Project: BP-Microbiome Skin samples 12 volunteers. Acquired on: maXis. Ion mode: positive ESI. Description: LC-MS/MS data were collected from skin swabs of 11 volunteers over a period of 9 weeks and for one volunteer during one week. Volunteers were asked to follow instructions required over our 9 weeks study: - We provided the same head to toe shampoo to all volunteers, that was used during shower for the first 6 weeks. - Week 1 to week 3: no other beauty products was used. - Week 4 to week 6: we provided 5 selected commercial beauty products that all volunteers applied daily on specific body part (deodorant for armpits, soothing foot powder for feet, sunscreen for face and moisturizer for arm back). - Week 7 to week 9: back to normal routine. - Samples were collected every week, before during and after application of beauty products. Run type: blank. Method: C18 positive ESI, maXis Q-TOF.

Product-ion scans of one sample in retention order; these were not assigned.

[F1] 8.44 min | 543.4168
543.419	100%
540.395	72%
533.664	62%
523.200	22%
518.115	29%
514.731	47%
488.764	33%
458.956	36%
446.008	70%
412.278	55%
408.826	47%
388.826	42%
350.124	32%
344.765	46%
333.196	63%
243.089	47%
218.916	86%

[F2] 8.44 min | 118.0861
118.087	100%
111.982	25%

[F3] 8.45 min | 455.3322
455.332	100%
437.838	15%
434.297	20%
416.982	15%
395.428	2%
376.735	15%
323.103	19%
284.830	20%
268.820	16%
82.947	19%

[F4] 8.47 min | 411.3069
411.304	100%
409.409	9%
400.162	11%
396.393	13%
396.259	14%
393.324	11%
381.216	5%
368.786	14%
343.895	11%
316.349	10%
284.813	10%
273.113	10%
242.089	12%
185.891	11%
184.892	12%
175.131	14%
140.078	19%

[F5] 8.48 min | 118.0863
118.088	100%
87.618	29%

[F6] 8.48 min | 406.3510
400.791	33%
391.304	81%
389.331	68%
387.354	73%
369.321	58%
362.335	39%
361.333	53%
341.246	44%
336.809	32%
229.007	35%
219.181	45%
217.144	33%
179.091	67%
162.987	56%
151.101	100%
121.963	53%
113.058	46%
88.077	52%

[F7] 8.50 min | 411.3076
411.303	100%
409.277	21%
395.345	11%
394.745	16%
388.811	13%
372.948	27%
350.842	11%
345.220	17%
343.866	17%
295.234	24%
272.923	2%
168.035	17%
150.086	14%
129.046	12%

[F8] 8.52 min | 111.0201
111.023	75%
109.055	29%
109.015	64%
106.016	67%
100.014	65%
99.925	48%
98.977	36%
98.116	34%
98.008	100%
97.983	27%
97.924	37%
97.005	57%
88.004	84%

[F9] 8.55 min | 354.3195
354.321	64%
331.299	100%
313.293	41%
313.070	37%
287.235	44%
285.845	46%
285.153	27%
242.854	24%
226.958	41%
226.132	37%
216.923	40%
190.895	50%
148.866	58%
117.088	65%
115.966	53%
115.111	42%
97.101	52%
95.018	51%

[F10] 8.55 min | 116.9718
116.974	100%
104.720	30%

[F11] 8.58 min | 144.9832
144.979	61%
121.966	100%
104.952	24%
104.048	51%
94.921	32%

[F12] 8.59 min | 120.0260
116.972	100%
102.962	49%

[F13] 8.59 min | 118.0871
118.085	100%
93.663	28%
79.585	28%

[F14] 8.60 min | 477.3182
477.324	100%
475.403	34%
460.192	22%
446.083	27%
437.717	21%
434.790	43%
366.804	25%
365.199	25%
358.762	19%
344.769	27%
318.776	26%
253.061	33%
225.140	32%
184.889	34%
168.035	34%
159.117	43%
121.016	25%
113.134	46%

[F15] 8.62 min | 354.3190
354.315	100%
350.321	26%
338.354	23%
332.308	28%
331.302	22%
330.903	33%
303.173	23%
235.109	8%
190.904	36%
189.943	3%
134.060	8%
133.975	46%
131.091	33%
125.129	28%
117.075	20%
97.044	28%

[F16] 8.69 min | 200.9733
194.765	9%
184.981	81%
176.969	29%
161.999	100%
161.973	72%
159.941	54%
140.948	63%
132.868	82%
104.846	81%

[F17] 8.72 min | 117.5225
117.065	100%

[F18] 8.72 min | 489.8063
489.802	35%
473.313	100%
461.763	43%
426.786	36%
391.718	33%
362.192	64%
361.195	58%
352.897	37%
336.800	33%
318.801	36%
269.900	36%
251.073	33%
250.068	37%
249.077	41%
193.068	46%
188.914	40%
184.895	44%
168.035	38%

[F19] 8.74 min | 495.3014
495.306	100%
493.214	25%
451.367	22%
450.774	23%
449.378	17%
448.839	25%
436.762	20%
431.737	22%
378.826	26%
350.400	20%
321.865	27%
311.829	22%
284.811	25%
252.872	35%
190.901	29%
177.944	21%
141.132	35%
90.973	17%

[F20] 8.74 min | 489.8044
489.806	55%
487.804	40%
473.319	100%
444.796	44%
425.711	45%
422.710	53%
407.807	44%
337.803	47%
336.798	47%
323.250	43%
305.126	45%
285.828	47%
249.972	41%
249.072	42%
200.112	42%
190.903	42%
140.901	48%
87.043	61%

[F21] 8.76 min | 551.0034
548.429	58%
547.340	58%
529.009	78%
528.479	50%
516.930	40%
504.669	44%
360.904	50%
333.044	40%
329.848	48%
298.210	42%
269.012	38%
252.878	41%
243.840	56%
226.945	58%
209.922	46%
184.892	69%
115.961	52%
95.012	100%

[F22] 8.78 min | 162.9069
162.906	67%
130.518	100%
121.748	7%
114.957	15%
100.504	71%

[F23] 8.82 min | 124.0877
124.088	100%
77.038	13%

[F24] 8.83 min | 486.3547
483.304	53%
451.314	61%
427.205	60%
415.251	67%
404.737	100%
381.799	56%
334.806	60%
316.838	70%
303.150	64%
274.805	83%
244.841	66%
231.820	66%
211.047	73%
205.109	96%
203.021	69%
184.895	53%
183.955	69%
168.036	86%

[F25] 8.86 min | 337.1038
337.106	100%
291.160	68%
284.003	23%
268.847	10%
258.246	40%
211.053	26%
195.935	24%
168.036	31%

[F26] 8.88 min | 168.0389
168.038	100%
151.012	35%
148.043	38%

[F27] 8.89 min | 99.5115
99.512	100%

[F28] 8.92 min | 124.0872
124.087	100%
116.907	11%

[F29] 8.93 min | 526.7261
524.602	35%
487.367	33%
466.405	39%
461.763	48%
446.718	39%
442.806	35%
414.764	39%
361.773	31%
361.164	30%
358.848	37%
352.800	33%
316.176	34%
310.842	56%
218.085	37%
190.900	100%
188.898	38%
184.883	42%
133.084	29%

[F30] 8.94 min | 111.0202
109.019	100%
108.866	5%
106.104	12%
106.014	47%
100.113	7%
100.017	23%
98.008	23%
97.012	48%
91.083	12%
88.000	24%

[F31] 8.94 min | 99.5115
99.512	95%
97.009	100%

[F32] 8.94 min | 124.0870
124.086	100%
93.959	7%

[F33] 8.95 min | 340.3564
340.356	100%
338.099	9%
322.310	10%
309.223	11%
294.988	5%
244.847	11%
216.915	10%
208.913	11%
199.962	13%
197.991	14%
190.900	13%
149.130	11%
88.075	13%
80.947	11%

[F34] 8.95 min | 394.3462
394.343	100%
378.311	26%
377.341	10%
373.090	22%
347.892	14%
344.810	10%
327.157	10%
322.253	19%
307.293	15%
283.222	10%
265.179	12%
226.947	19%
187.028	16%
176.087	16%
168.035	24%
158.963	33%
113.134	27%
90.977	22%

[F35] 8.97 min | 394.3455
394.347	100%
355.808	15%
348.860	11%
333.828	13%
329.206	9%
323.256	11%
322.249	19%
312.911	15%
310.052	19%
306.909	15%
251.181	15%
250.154	12%
230.885	18%
228.872	14%
226.950	23%
184.887	14%
158.967	16%
90.983	14%

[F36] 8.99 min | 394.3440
394.344	100%
377.403	11%
372.200	11%
366.241	14%
323.257	9%
322.250	21%
283.915	11%
283.175	12%
279.877	9%
251.168	19%
235.890	10%
207.215	16%
158.966	10%
152.954	10%
150.028	15%
149.019	10%
136.070	12%
90.975	11%

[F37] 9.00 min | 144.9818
144.981	69%
133.024	7%
131.965	25%
122.970	52%
122.011	46%
121.964	100%
104.042	31%
103.955	35%

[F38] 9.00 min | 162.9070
162.908	100%
161.006	29%
152.976	36%
148.050	45%
122.077	29%
119.975	39%
117.960	33%
98.961	35%

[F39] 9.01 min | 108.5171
108.518	76%
100.510	100%
99.512	41%
96.467	13%
89.235	5%

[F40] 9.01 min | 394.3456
394.342	100%
374.189	16%
367.200	15%
355.808	17%
355.261	15%
347.796	15%
346.792	18%
339.112	19%
324.903	16%
323.264	22%
322.258	18%
265.963	15%
251.163	21%
242.284	22%
226.947	25%
197.091	15%
195.137	16%
158.965	22%

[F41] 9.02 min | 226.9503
212.022	21%
179.976	55%
163.966	63%
161.974	49%
158.970	45%
142.985	45%
142.938	48%
116.972	64%
115.966	100%
114.958	41%
91.055	59%
90.977	43%

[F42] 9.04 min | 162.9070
162.906	79%
134.957	67%
124.097	71%
119.006	35%
116.071	100%

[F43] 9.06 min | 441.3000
424.154	67%
374.894	66%
344.804	79%
324.818	57%
315.158	95%
302.825	93%
284.814	100%
282.822	100%
277.084	86%
260.875	74%
216.922	81%
191.899	83%
184.890	67%
181.960	86%
162.905	83%
107.963	67%

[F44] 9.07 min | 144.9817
144.981	74%
131.965	41%
121.989	32%
121.967	100%
103.958	58%
87.917	3%

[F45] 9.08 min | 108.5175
108.520	100%
100.512	84%
75.593	9%

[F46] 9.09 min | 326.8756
325.283	37%
309.209	22%
308.898	25%
305.928	28%
280.906	39%
279.917	29%
263.886	28%
261.897	53%
243.890	56%
235.900	23%
234.899	29%
216.886	37%
190.895	25%
160.908	26%
158.967	51%
138.900	35%
118.985	21%
90.976	100%

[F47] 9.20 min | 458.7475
456.336	74%
393.293	52%
387.127	36%
352.800	100%
346.777	61%
341.121	47%
340.798	64%
322.964	57%
308.887	55%
288.861	53%
284.187	47%
244.843	62%
226.948	43%
191.896	58%
190.907	88%
184.885	64%
181.944	83%
90.975	55%

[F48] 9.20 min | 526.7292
507.428	37%
473.209	48%
462.425	38%
400.274	41%
383.311	38%
360.813	46%
360.326	45%
344.773	39%
337.175	42%
303.821	38%
256.972	58%
221.001	41%
208.910	44%
190.904	100%
184.891	42%
161.081	48%
110.076	38%
80.947	55%

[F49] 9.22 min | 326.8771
325.269	37%
304.213	36%
302.921	32%
287.895	33%
284.908	38%
281.906	48%
279.917	45%
277.911	50%
263.895	35%
261.895	35%
243.896	40%
239.978	50%
235.909	44%
193.041	32%
190.900	34%
159.968	35%
158.964	91%
90.975	100%

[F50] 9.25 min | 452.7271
450.765	66%
450.428	68%
436.322	54%
416.256	86%
360.806	73%
317.000	96%
284.817	76%
274.808	61%
221.061	82%
218.920	48%
208.916	73%
201.859	56%
186.887	63%
185.899	89%
162.908	62%
98.914	62%
96.077	79%
90.981	100%

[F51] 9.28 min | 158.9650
158.967	34%
135.964	28%
133.971	35%
91.002	12%
90.977	100%

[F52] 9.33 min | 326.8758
325.269	46%
287.323	42%
284.908	30%
283.189	43%
281.904	43%
279.902	70%
269.924	53%
263.891	66%
261.897	60%
258.885	34%
190.898	46%
190.020	41%
185.155	39%
159.969	33%
158.965	82%
155.981	54%
147.002	40%
90.977	100%

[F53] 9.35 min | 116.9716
98.965	81%
85.584	100%

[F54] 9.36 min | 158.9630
125.967	34%
90.998	80%
90.976	100%

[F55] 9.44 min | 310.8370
309.132	52%
286.871	5%
252.884	40%
243.936	38%
187.202	10%
184.892	100%
180.924	44%
138.100	43%
111.117	42%
90.977	60%
80.871	51%

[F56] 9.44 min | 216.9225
216.924	67%
213.942	99%
153.956	73%
136.100	100%
133.929	61%
111.122	61%
108.992	53%
90.979	90%

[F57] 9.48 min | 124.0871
124.088	100%
83.989	9%

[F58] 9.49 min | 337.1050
335.127	52%
320.237	73%
303.295	51%
291.934	47%
270.976	85%
268.961	44%
230.140	88%
209.131	41%
200.861	58%
153.129	100%
150.935	67%
135.003	89%
125.034	51%

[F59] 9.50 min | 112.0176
109.521	61%
108.520	100%
100.512	49%
99.511	51%
98.509	41%
94.060	41%

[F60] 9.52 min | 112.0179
110.095	51%
110.011	100%
99.005	83%
95.034	29%

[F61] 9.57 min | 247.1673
204.989	48%
190.110	42%
189.111	45%
177.960	38%
171.103	48%
161.001	43%
135.968	48%
125.969	10%
124.087	100%
80.947	59%

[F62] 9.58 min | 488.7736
462.793	34%
383.810	37%
360.198	35%
352.793	100%
336.804	39%
326.902	52%
318.796	53%
290.058	41%
289.798	35%
280.869	35%
274.808	50%
231.103	32%
226.961	43%
224.872	39%
220.863	32%
218.920	39%
216.920	43%
158.962	37%

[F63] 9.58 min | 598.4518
583.402	58%
554.897	38%
396.770	48%
352.808	43%
342.868	48%
332.145	48%
326.866	55%
324.867	46%
302.817	45%
296.089	39%
284.817	49%
283.179	42%
269.819	38%
264.875	38%
238.858	40%
227.236	56%
226.949	100%
135.003	41%

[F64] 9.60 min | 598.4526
598.452	93%
500.952	49%
462.917	38%
447.710	39%
350.288	46%
298.855	35%
294.944	69%
285.109	37%
284.800	53%
260.929	41%
259.928	39%
247.861	46%
233.038	38%
226.952	100%
202.871	52%
191.899	39%
184.892	48%
117.058	58%

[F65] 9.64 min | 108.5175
108.081	100%

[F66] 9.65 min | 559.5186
559.519	100%
540.397	33%
490.683	37%
425.888	39%
422.804	33%
421.807	36%
378.869	32%
369.788	32%
358.838	43%
357.224	32%
353.797	35%
342.779	36%
323.897	39%
278.814	32%
268.896	36%
242.851	32%
240.906	40%
220.963	49%

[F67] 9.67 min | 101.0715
101.073	100%
85.786	42%

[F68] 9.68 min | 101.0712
101.073	100%
101.011	24%

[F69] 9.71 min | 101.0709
101.071	100%
90.996	28%

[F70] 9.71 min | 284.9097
283.179	31%
279.894	32%
267.167	24%
263.892	25%
256.886	19%
246.904	33%
244.890	20%
230.871	26%
218.050	29%
217.927	33%
216.926	100%
194.996	28%
187.113	46%
184.004	37%
116.976	35%
90.977	32%
80.949	24%

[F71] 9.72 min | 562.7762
446.731	44%
400.744	54%
395.243	45%
352.800	49%
350.805	41%
310.840	42%
284.905	50%
264.982	41%
226.951	88%
206.895	63%
181.004	46%
168.036	100%
160.971	52%
158.965	83%
149.131	41%
132.985	50%
94.960	40%
90.976	53%

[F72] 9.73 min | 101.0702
101.072	100%
89.003	30%

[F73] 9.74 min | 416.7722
415.269	23%
370.931	5%
336.854	28%
307.823	26%
302.793	26%
248.074	24%
236.899	10%
200.860	31%
184.889	34%
181.949	21%
149.021	47%
107.965	38%
107.922	35%
90.975	43%
82.943	32%
80.949	100%

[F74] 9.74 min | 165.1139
165.110	83%
149.080	54%
125.076	77%
124.084	100%
108.073	41%
107.067	9%
